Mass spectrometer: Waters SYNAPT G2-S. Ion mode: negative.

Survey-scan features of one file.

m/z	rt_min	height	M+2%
270.135	5.28	1.1e3	-
429.214	5.28	5.2e2	-
286.166	5.28	4.0e2	-
171.103	5.28	3.6e2	-
288.127	5.28	2.7e2	-
399.169	5.28	2.7e2	-
290.107	5.28	2.4e2	-
245.139	5.30	1.2e3	-
256.155	5.30	6.1e2	-
282.135	5.30	4.0e2	-
271.192	5.30	2.0e2	-
473.145	5.31	2.2e3	-
339.109	5.31	1.0e3	-
459.223	5.31	4.3e2	-
266.140	5.34	2.4e3	-
456.158	5.34	1.6e3	-
263.128	5.34	8.2e2	-
259.097	5.34	6.0e2	-
379.014	5.34	4.2e2	-
379.140	5.34	3.9e2	-
254.101	5.36	1.1e3	-
316.070	5.36	5.6e2	-
347.187	5.36	4.4e2	-
255.160	5.36	4.0e2	-
395.213	5.36	3.2e2	-
145.930	5.36	2.5e2	-
409.179	5.36	2.2e2	-
433.114	5.38	2.1e3	-
271.116	5.38	6.3e2	-
157.123	5.38	5.2e2	-
267.123	5.38	5.1e2	-
360.147	5.38	3.2e2	-
343.139	5.38	2.8e2	-
135.008	5.39	1.5e3	-
323.199	5.39	6.4e2	-
299.057	5.39	5.5e2	-
357.120	5.39	2.6e2	-
383.008	5.39	2.1e2	-
473.073	5.41	2.0e3	-
273.077	5.41	1.6e3	-
471.092	5.41	8.0e2	-
191.144	5.41	6.2e2	-
495.055	5.41	5.0e2	-
543.044	5.41	4.6e2	-
321.037	5.41	3.6e2	-
196.098	5.41	2.4e2	-
527.089	5.41	2.3e2	-
433.207	5.41	2.2e2	-
297.040	5.43	1.1e3	-
224.045	5.43	4.5e2	-
320.935	5.43	2.9e2	-
137.096	5.43	2.9e2	-
598.131	5.43	2.4e2	-
201.113	5.44	2.8e3	-
473.147	5.44	9.6e2	-
260.989	5.44	6.9e2	-
461.144	5.44	4.4e2	-
439.161	5.46	1.7e3	-
283.050	5.46	7.0e2	-
175.024	5.46	6.9e2	-
237.053	5.46	6.0e2	-
211.098	5.46	5.7e2	-
212.003	5.46	3.4e2	-
401.144	5.46	3.0e2	-
110.033	5.46	2.3e2	-
371.080	5.48	2.5e3	-
149.024	5.48	8.8e2	-
280.119	5.48	6.5e2	-
527.037	5.48	3.9e2	-
369.117	5.48	3.6e2	-
441.176	5.48	2.7e2	-
410.127	5.50	3.3e3	-
527.084	5.50	1.1e3	-
174.956	5.50	1.1e3	-
272.150	5.50	5.8e2	-
529.063	5.50	3.4e2	-
478.116	5.50	3.4e2	-
285.171	5.50	2.8e2	-
387.167	5.52	1.8e3	-
273.171	5.52	3.6e2	-
199.134	5.52	2.4e2	-
598.121	5.52	2.3e2	-
295.156	5.52	2.0e2	-
109.029	5.54	2.5e3	-
243.123	5.54	9.7e2	-
268.155	5.54	3.7e2	-
403.199	5.54	3.2e2	-
265.107	5.54	2.6e2	-
695.177	5.56	1.0e3	-
459.234	5.56	6.9e2	-
290.105	5.56	3.0e2	-
360.114	5.56	2.6e2	-
313.166	5.56	2.6e2	-
429.178	5.56	2.2e2	-
248.989	5.56	2.1e2	-
242.139	5.58	3.1e3	-
116.035	5.58	1.1e3	-
453.174	5.58	8.5e2	-
301.071	5.58	6.3e2	-
310.127	5.58	5.1e2	-
315.102	5.58	3.6e2	-
285.077	5.58	2.8e2	-
303.055	5.58	2.7e2	-
187.096	5.58	2.7e2	-
245.012	5.58	2.6e2	-
638.134	5.58	2.5e2	-
283.119	5.58	2.3e2	-
240.126	5.58	2.3e2	-
196.097	5.59	1.7e3	-
154.022	5.59	1.3e3	-
397.148	5.59	1.1e3	-
413.182	5.59	7.8e2	-
857.177	5.59	2.9e2	-
459.093	5.61	1.6e3	-
447.129	5.61	7.7e2	-
229.144	5.61	5.7e2	-
262.111	5.61	5.5e2	-
333.714	5.61	4.3e2	-
273.984	5.61	4.2e2	-
345.155	5.61	4.0e2	-
509.016	5.61	2.7e2	-
245.139	5.63	1.5e3	-
557.134	5.63	1.3e3	-
404.173	5.63	1.0e3	-
527.053	5.63	6.1e2	-
299.186	5.63	5.6e2	-
337.017	5.63	3.9e2	-
696.182	5.63	3.9e2	-
579.118	5.63	3.2e2	-
529.056	5.63	3.2e2	-
361.187	5.63	2.5e2	-
267.066	5.64	1.9e3	-
175.024	5.64	1.3e3	-
223.039	5.64	1.1e3	-
511.085	5.64	1.0e3	-
252.042	5.64	9.7e2	-
325.140	5.64	9.5e2	-
166.087	5.64	9.1e2	-
225.055	5.64	8.5e2	-
393.122	5.64	7.1e2	-
196.051	5.64	4.2e2	-
511.177	5.64	3.7e2	-
167.050	5.64	2.7e2	-
373.129	5.66	2.0e3	-
224.047	5.66	1.2e3	-
195.045	5.66	9.6e2	-
285.040	5.66	9.3e2	-
421.114	5.66	4.2e2	-
271.060	5.66	3.8e2	-
462.965	5.66	3.5e2	-
637.144	5.66	2.5e2	-
689.005	5.68	1.4e3	21
365.033	5.68	1.3e3	-
445.245	5.68	9.8e2	-
445.077	5.68	8.4e2	-
415.187	5.68	6.0e2	-
475.088	5.68	3.2e2	-
362.161	5.68	3.2e2	-
197.060	5.68	3.1e2	-
436.166	5.68	2.7e2	-
360.111	5.68	2.3e2	-
351.017	5.71	2.4e3	-
449.109	5.71	1.7e3	-
427.160	5.71	1.1e3	-
287.186	5.71	9.5e2	-
241.144	5.71	8.2e2	-
371.080	5.71	7.1e2	-
479.103	5.71	6.6e2	-
208.052	5.71	5.0e2	-
328.070	5.71	4.8e2	-
452.957	5.71	3.6e2	-
372.999	5.71	2.5e2	-
185.119	5.71	2.3e2	-
463.125	5.72	3.3e3	-
371.135	5.72	1.8e3	-
336.008	5.72	1.4e3	-
266.101	5.72	1.1e3	-
554.109	5.72	9.2e2	-
455.154	5.72	9.2e2	-
395.170	5.72	8.1e2	-
385.150	5.72	7.7e2	-
197.118	5.72	6.4e2	-
333.729	5.72	2.6e2	-
393.157	5.72	2.5e2	-
270.048	5.72	2.3e2	-
409.177	5.74	3.4e3	-
381.102	5.74	1.1e3	-
209.060	5.74	8.1e2	-
473.109	5.74	7.7e2	-
367.013	5.74	5.3e2	-
827.167	5.74	4.8e2	-
400.995	5.74	4.5e2	-
333.605	5.74	4.0e2	-
371.172	5.74	3.8e2	-
333.738	5.74	2.5e2	-
337.007	5.74	2.3e2	-
429.213	5.76	2.0e3	-
459.223	5.76	1.2e3	-
443.192	5.76	1.2e3	-
373.149	5.76	1.0e3	-
